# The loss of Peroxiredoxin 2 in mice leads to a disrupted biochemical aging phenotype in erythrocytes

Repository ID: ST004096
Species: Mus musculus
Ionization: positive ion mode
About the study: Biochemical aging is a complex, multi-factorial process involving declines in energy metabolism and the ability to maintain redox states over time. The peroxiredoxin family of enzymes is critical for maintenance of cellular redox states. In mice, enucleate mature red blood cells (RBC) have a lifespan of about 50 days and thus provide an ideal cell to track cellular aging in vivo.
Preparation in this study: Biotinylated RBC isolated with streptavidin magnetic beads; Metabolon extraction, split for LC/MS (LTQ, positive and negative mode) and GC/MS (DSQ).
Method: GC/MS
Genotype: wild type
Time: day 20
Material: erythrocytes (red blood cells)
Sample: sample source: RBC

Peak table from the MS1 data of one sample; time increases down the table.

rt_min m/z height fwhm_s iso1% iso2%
15.22 118.9 6.2e4 3 - -
15.22 179.0 6.1e4 2 - -
15.22 325.0 1.4e5 6 - -
15.22 164.9 7.3e4 1 - -
15.22 72.1 1.2e5 3 - -
15.22 356.2 7.7e4 2 - -
15.23 354.9 1.0e5 2 - -
15.23 134.2 6.8e4 2 - -
15.23 295.2 6.2e4 7 - -
15.24 249.1 1.0e5 1 - -
15.24 163.1 8.8e4 1 - -
15.24 119.3 8.2e4 1 - -
15.24 266.3 8.1e4 2 - -
15.24 96.9 7.3e4 6 - -
15.25 415.0 9.7e4 1 - -
15.25 129.1 9.4e4 2 - -
15.25 355.2 2.4e5 1 - -
15.26 176.2 7.0e4 2 - -
15.26 204.2 8.9e4 3 - -
15.26 401.1 8.3e4 1 - -
15.27 268.2 6.9e4 2 - -
15.27 264.7 7.6e4 1 - -
15.27 72.2 1.6e5 2 - -
15.27 69.0 9.3e4 1 - -
15.28 133.0 2.4e5 10 - -
15.28 339.5 7.4e4 1 - -
15.29 95.2 7.3e4 3 - -
15.29 119.0 1.3e5 2 - -
15.29 219.1 7.8e4 1 - -
15.30 205.0 1.5e5 2 - -
15.30 116.5 6.5e4 2 - -
15.30 284.2 7.1e4 2 - -
15.31 340.7 2.7e5 2 - -
15.31 134.9 6.6e4 2 - -
15.31 149.1 1.1e5 8 - -
15.31 77.1 8.7e4 2 - -
15.31 165.1 6.4e4 1 - -
15.32 356.2 8.5e4 4 - -
15.32 279.9 8.2e4 3 - -
15.32 204.0 7.9e4 3 - -
15.32 194.1 6.6e4 1 - -
15.32 431.1 9.6e4 3 - -
15.33 175.2 6.7e4 2 - -
15.33 95.6 7.2e4 2 - -
15.34 205.5 1.7e5 7 - -
15.34 343.0 9.4e4 1 - -
15.34 145.5 9.0e4 5 - -
15.34 248.9 7.9e4 3 - -
15.34 163.0 6.9e4 1 - -
15.34 210.2 6.0e4 6 - -
15.35 146.3 1.2e5 1 - -
15.35 117.0 7.5e4 8 - -
15.35 95.1 9.0e4 1 - -
15.35 251.1 6.9e4 1 - -
15.35 222.1 6.0e4 3 - -
15.36 133.0 2.1e5 3 - -
15.36 96.6 1.3e5 2 - -
15.36 279.2 7.1e4 1 - -
15.37 129.1 6.0e4 2 - -
15.37 326.1 1.0e5 2 - -
15.37 72.0 8.0e4 1 - -
15.38 132.3 8.4e4 2 - -
15.38 265.9 7.0e4 2 - -
15.38 96.9 1.3e5 2 - -
15.38 415.0 9.4e4 3 - -
15.38 269.3 6.5e4 3 - -
15.39 295.1 6.4e4 2 - -
15.39 129.1 8.2e4 2 - -
15.39 135.2 1.4e5 2 - -
15.40 328.0 7.2e4 4 - -
15.40 77.0 7.1e4 5 - -
15.40 190.1 6.6e4 3 - -
15.41 325.1 1.9e5 2 - -
15.41 205.2 1.3e5 3 - -
15.41 356.2 9.1e4 1 - -
15.41 280.0 7.0e4 2 - -
15.41 163.1 6.5e4 3 - -
15.41 132.0 6.7e4 2 - -
15.42 205.4 2.2e5 4 - -
15.42 266.2 6.4e4 2 - -
15.42 134.0 6.3e4 3 - -
15.42 340.2 8.1e4 5 - -
15.42 249.2 7.4e4 3 - -
15.42 132.5 7.1e4 2 - -
15.42 264.7 6.8e4 2 - -
15.42 179.2 6.1e4 2 - -
15.43 280.4 1.5e5 1 - -
15.43 430.1 9.0e4 2 - -
15.43 103.2 8.7e4 1 - -
15.43 268.0 6.2e4 3 - -
15.44 415.4 8.9e4 1 - -
15.44 251.2 6.9e4 2 - -
15.44 295.2 6.4e4 2 - -
15.44 71.9 1.0e5 2 - -
15.44 269.3 6.3e4 1 - -
15.45 148.2 1.3e5 10 - -
15.45 284.0 6.8e4 1 - -
15.45 118.8 6.6e4 3 - -
15.45 400.9 7.9e4 3 - -
15.45 357.1 6.1e4 2 - -
15.45 356.2 5.9e4 3 - -
15.46 115.0 6.0e4 2 - -
15.46 401.2 7.5e4 3 - -
15.46 195.0 7.6e4 1 - -
15.46 66.5 6.8e4 2 - -
15.46 117.1 6.4e4 6 - -
15.47 204.9 1.7e5 2 - -
15.47 284.5 6.4e4 2 - -
15.47 120.9 6.1e4 2 - -
15.48 95.6 1.5e5 2 - -
15.48 96.5 1.1e5 1 - -
15.48 205.8 1.5e5 3 - -
15.48 220.3 6.4e4 1 - -
15.49 342.1 1.7e5 5 - -
15.49 176.8 7.2e4 4 - -
15.49 131.7 6.9e4 1 - -
15.49 430.2 7.6e4 2 - -
15.49 194.2 7.8e4 3 - -
15.49 92.9 5.9e4 2 - -
15.50 324.3 7.6e4 2 - -
15.50 223.1 6.3e4 1 - -
15.51 146.3 1.4e5 1 - -
15.51 190.2 6.5e4 3 - -
15.51 203.1 6.1e4 1 - -
15.51 103.0 5.9e4 6 - -
15.51 57.1 5.9e4 2 - -
15.52 253.0 6.0e4 2 - -
15.52 95.4 8.6e4 1 - -
15.52 269.1 7.3e4 3 - -
15.53 205.3 1.5e5 3 - -
15.53 279.0 5.9e4 2 - -
15.53 251.2 8.4e4 2 - -
15.53 189.1 7.0e4 6 - -
15.54 192.1 1.3e5 3 - -
15.54 268.0 7.3e4 3 - -
15.54 355.5 6.6e4 3 - -
15.54 69.2 6.3e4 1 - -
15.54 205.6 1.5e5 2 - -
15.54 59.2 1.0e5 3 - -
15.54 119.1 7.4e4 1 - -
15.54 145.7 6.9e4 3 - -
15.55 134.1 7.3e4 4 - -
15.55 339.5 7.8e4 2 - -
15.55 219.2 6.0e4 1 - -
15.56 221.2 1.5e5 8 - -
15.56 55.2 7.9e4 2 - -
15.56 343.6 7.3e4 3 - -
15.56 399.0 5.9e4 1 - -
15.57 161.1 6.5e4 1 - -
15.57 280.4 1.2e5 4 - -
15.57 430.2 6.9e4 2 - -
15.58 205.6 1.8e5 2 - -
15.58 134.7 7.3e4 1 - -
15.58 71.1 7.2e4 2 - -
15.58 326.1 1.0e5 3 - -
15.59 204.7 1.1e5 3 - -
15.59 249.1 7.8e4 1 - -
15.59 103.2 6.4e4 1 - -
15.59 177.1 9.9e4 2 - -
15.59 193.9 7.2e4 2 - -
15.59 81.0 6.6e4 2 - -
15.59 189.9 6.3e4 2 - -
15.60 328.0 8.6e4 4 - -
15.60 72.4 2.8e5 5 - -
15.60 343.1 1.2e5 2 - -
15.60 117.1 6.5e4 3 - -
15.61 131.5 6.5e4 1 - -
15.61 145.2 6.1e4 2 - -
15.61 415.1 9.1e4 11 - -
15.61 223.1 7.3e4 2 19 -
15.61 220.6 6.4e4 7 - -
15.62 190.3 7.1e4 2 - -
15.62 55.2 6.1e4 2 - -
15.62 132.3 5.9e4 2 - -
15.62 132.1 8.4e4 3 - -
15.62 284.4 6.6e4 1 - -
15.63 129.2 7.5e4 1 - -
15.63 179.1 7.4e4 2 - -
15.64 163.0 8.3e4 1 - -
15.64 356.1 9.1e4 2 - -
15.64 135.2 1.1e5 2 - -
15.65 280.0 9.9e4 5 - -
15.66 324.7 1.4e5 2 - -
15.66 131.0 7.6e4 4 - -
15.66 190.0 7.1e4 2 - -
15.66 149.3 6.3e4 3 - -
15.66 340.3 1.4e5 1 - -
15.66 176.0 7.7e4 1 - -
15.66 95.2 6.1e4 1 - -
15.67 414.8 7.6e4 2 - -
15.68 489.3 6.3e4 4 - -
15.68 280.4 1.7e5 1 - -
15.68 223.2 6.4e4 3 - -
15.69 210.2 8.4e4 2 - -
15.70 119.1 8.9e4 4 - -
15.70 96.8 7.4e4 3 - -
15.71 295.2 7.4e4 1 32 -
15.71 324.3 6.7e4 1 - -
15.71 278.5 5.9e4 4 - -
15.71 430.2 9.4e4 1 - -
15.71 220.4 7.3e4 2 - -
15.71 178.1 6.9e4 1 - -
15.71 311.3 8.6e4 1 - -
15.71 102.6 6.2e4 2 - -
15.72 251.1 7.2e4 3 - -
15.73 340.2 7.6e4 3 - -
15.73 253.0 9.9e4 2 25 -
15.73 324.7 9.7e4 1 - -
15.73 266.2 6.7e4 3 - -
15.73 356.0 6.6e4 3 - -
15.74 355.1 1.6e5 4 - -
15.74 146.3 1.1e5 4 - -
15.75 325.4 1.1e5 2 - -
15.75 145.1 7.4e4 2 - -
15.76 163.0 8.9e4 1 - -
15.76 189.3 7.3e4 1 - -
15.76 205.6 1.3e5 3 - -
15.76 195.1 5.9e4 1 - -
15.76 194.1 8.2e4 1 - -
15.76 431.2 6.4e4 2 - -
15.77 95.6 1.1e5 3 - -
15.77 414.8 1.0e5 1 43 -
15.77 268.1 7.6e4 2 - -
15.77 103.1 6.2e4 3 - -
15.77 135.1 9.7e4 3 - -
15.77 329.1 7.6e4 2 - -
15.77 55.1 6.8e4 4 - -
15.78 210.2 9.6e4 3 - -
15.78 357.2 6.5e4 2 - -
15.78 340.7 2.0e5 2 - -
15.79 203.2 6.3e4 2 - -
15.79 189.0 5.9e4 5 - -
15.79 267.7 5.9e4 2 - -
15.79 72.2 2.2e5 2 - -
15.79 205.1 1.4e5 6 - -
15.79 251.1 7.5e4 3 - -
15.80 252.3 6.5e4 1 - -
15.80 190.1 8.0e4 2 - -
15.80 71.2 5.9e4 2 - -
15.80 295.2 5.9e4 4 - -
15.81 177.0 1.0e5 2 - -
15.81 117.1 7.2e4 3 - -
15.81 279.3 6.5e4 1 - -
15.82 221.2 1.5e5 8 - -
15.82 401.1 8.5e4 2 38 -
15.83 340.2 8.5e4 3 - -
15.83 95.3 6.4e4 2 - -
15.83 77.1 1.0e5 2 - -
15.83 176.7 7.6e4 2 - -
15.83 279.0 5.9e4 3 - -
15.84 149.1 8.0e4 3 - -
15.84 179.2 6.8e4 1 - -
15.84 134.0 6.6e4 3 - -
15.85 205.8 1.9e5 2 - -
15.85 190.2 8.0e4 2 - -
15.85 202.8 6.3e4 2 - -
15.85 326.1 6.2e4 4 - -
15.85 431.2 6.0e4 4 45 -
15.86 95.7 1.3e5 4 - -
15.86 399.3 6.9e4 2 33 -
15.86 355.3 1.4e5 1 - -
15.86 265.1 1.3e5 3 - -
15.86 117.0 1.2e5 2 - -
15.86 299.1 6.4e4 2 - -
15.87 266.1 8.3e4 2 - -
15.88 280.4 1.1e5 4 - -
15.88 134.1 8.9e4 2 - -
15.88 205.3 1.3e5 2 - -
15.88 59.1 9.7e4 4 - -
15.88 203.2 7.0e4 2 - -
15.88 324.7 7.0e4 2 - -
15.88 115.1 6.4e4 1 - -
15.89 430.2 1.1e5 2 - -
15.89 219.1 6.3e4 2 - -
15.89 204.8 1.1e5 4 - -
15.89 129.1 8.1e4 5 - -
15.89 145.0 6.6e4 3 - -
15.90 327.0 1.5e5 1 - -
15.90 328.0 7.6e4 4 - -
15.90 145.7 7.2e4 1 - -
15.90 310.9 1.4e5 5 - -
15.90 280.0 9.2e4 2 - -
15.90 82.1 7.0e4 1 - -
15.91 72.3 2.4e5 3 - -
15.91 190.3 9.9e4 5 - -
15.91 415.2 9.6e4 1 - -
15.91 131.1 7.1e4 4 - -
15.91 285.1 6.1e4 1 - -
15.91 81.2 5.9e4 2 - -
15.92 220.7 6.7e4 3 - -
15.92 189.0 7.3e4 3 - -
15.93 77.9 8.0e4 2 - -
15.93 133.1 2.6e5 19 - -
15.93 339.9 9.1e4 1 - -
15.93 134.3 7.7e4 2 - -
15.94 72.3 2.6e5 1 - -
15.94 95.3 1.0e5 3 - -
15.94 133.2 1.9e5 6 - -
15.95 205.1 1.8e5 4 - -
15.95 57.1 7.5e4 1 - -
15.95 223.2 6.2e4 1 - -
15.95 115.0 1.1e5 1 - -
15.95 55.2 8.1e4 3 - -
15.95 193.9 6.0e4 2 - -
15.96 131.3 6.6e4 1 - -
15.96 429.9 8.2e4 1 - -
15.96 279.2 7.5e4 2 - -
15.97 132.3 1.1e5 2 - -
15.97 251.1 8.4e4 3 - -
15.97 268.1 7.7e4 5 - -
15.98 297.3 1.4e5 2 26 28
15.98 117.1 8.0e4 2 - -
15.98 219.2 6.7e4 2 - -
15.98 250.3 6.1e4 3 - -
15.98 357.3 7.4e4 2 - -
15.98 340.2 7.3e4 4 - -
15.99 280.7 2.3e5 1 - -
15.99 146.5 1.7e5 3 - -
15.99 326.1 9.1e4 3 - -
15.99 328.0 8.2e4 2 - -
15.99 220.4 7.1e4 3 - -
16.00 145.5 8.7e4 3 - -
16.00 251.1 7.8e4 1 - -
16.00 266.5 7.0e4 2 - -
16.00 194.2 6.6e4 4 - -
16.00 430.2 6.3e4 2 - -
16.01 204.4 7.8e4 5 - -
16.01 203.1 7.8e4 2 - -
16.02 119.0 7.5e4 3 - -
16.02 132.8 1.8e5 2 - -
16.02 266.1 6.5e4 3 - -
16.02 222.2 6.2e4 2 - -
16.03 189.5 7.3e4 1 - -
16.03 249.1 1.1e5 3 - -
16.03 77.0 9.9e4 2 - -
16.03 430.2 8.3e4 2 - -
16.03 325.8 6.0e4 1 - -
16.03 148.1 1.2e5 6 - -
16.04 191.2 2.2e5 4 - -
16.04 356.2 7.2e4 4 - -
16.04 415.2 1.1e5 3 43 -
16.04 401.2 6.4e4 3 - -
16.04 284.2 6.1e4 2 - -
16.05 76.4 6.9e4 1 - -
16.05 489.2 6.3e4 1 - -
16.05 266.4 6.3e4 1 - -
16.05 190.1 8.6e4 2 - -
16.05 131.0 8.0e4 3 - -
16.05 253.2 7.8e4 1 - -
16.05 329.1 6.7e4 1 - -
16.05 163.0 5.9e4 2 - -
16.05 145.9 8.6e4 1 - -
16.05 328.1 7.1e4 7 - -
16.05 264.4 6.5e4 1 - -
16.06 265.1 1.3e5 2 - -
16.06 149.0 7.9e4 4 - -
16.06 250.8 7.5e4 5 - -
16.07 71.8 7.9e4 4 - -
16.07 129.0 5.9e4 1 - -
16.07 205.8 2.0e5 4 - -
16.07 177.0 9.0e4 3 - -
16.07 204.1 7.5e4 5 - -
16.07 431.1 7.0e4 1 - -
16.07 69.2 6.3e4 3 - -
16.08 132.0 6.7e4 4 - -
16.08 204.5 6.7e4 3 - -
16.08 416.2 6.6e4 1 - -
16.10 219.0 6.0e4 1 - -
16.11 264.7 7.0e4 2 - -
16.11 250.2 6.0e4 2 - -
16.11 343.1 1.3e5 3 - -
16.11 131.0 9.0e4 2 - -
16.11 340.3 7.9e4 3 - -
16.11 268.1 6.3e4 3 - -
16.12 132.9 1.9e5 2 - -
16.12 189.9 9.8e4 1 - -
16.12 326.1 8.6e4 6 - -
16.12 96.7 9.4e4 4 - -
16.12 148.9 6.6e4 4 - -
16.12 266.3 6.2e4 2 - -
16.13 205.9 2.2e5 3 - -
16.13 197.0 6.0e4 2 - -
16.14 417.1 7.5e4 1 - -
16.14 249.2 1.0e5 2 - -
16.14 93.3 6.2e4 1 - -
16.15 253.1 9.7e4 1 - -
16.15 119.1 7.7e4 3 - -
16.15 339.9 6.5e4 6 - -
16.15 269.1 6.1e4 2 - -
16.15 145.8 5.9e4 2 - -
16.15 265.1 1.2e5 8 - -
16.15 313.1 6.2e4 3 32 -
16.16 205.5 1.5e5 3 - -
16.16 326.3 6.7e4 3 - -
16.16 284.1 6.4e4 2 - -
16.16 503.1 6.3e4 2 42 -
16.17 267.1 1.7e5 5 - -
16.17 280.3 1.1e5 2 - -
16.17 328.1 6.8e4 2 - -
16.17 194.1 6.8e4 4 - -
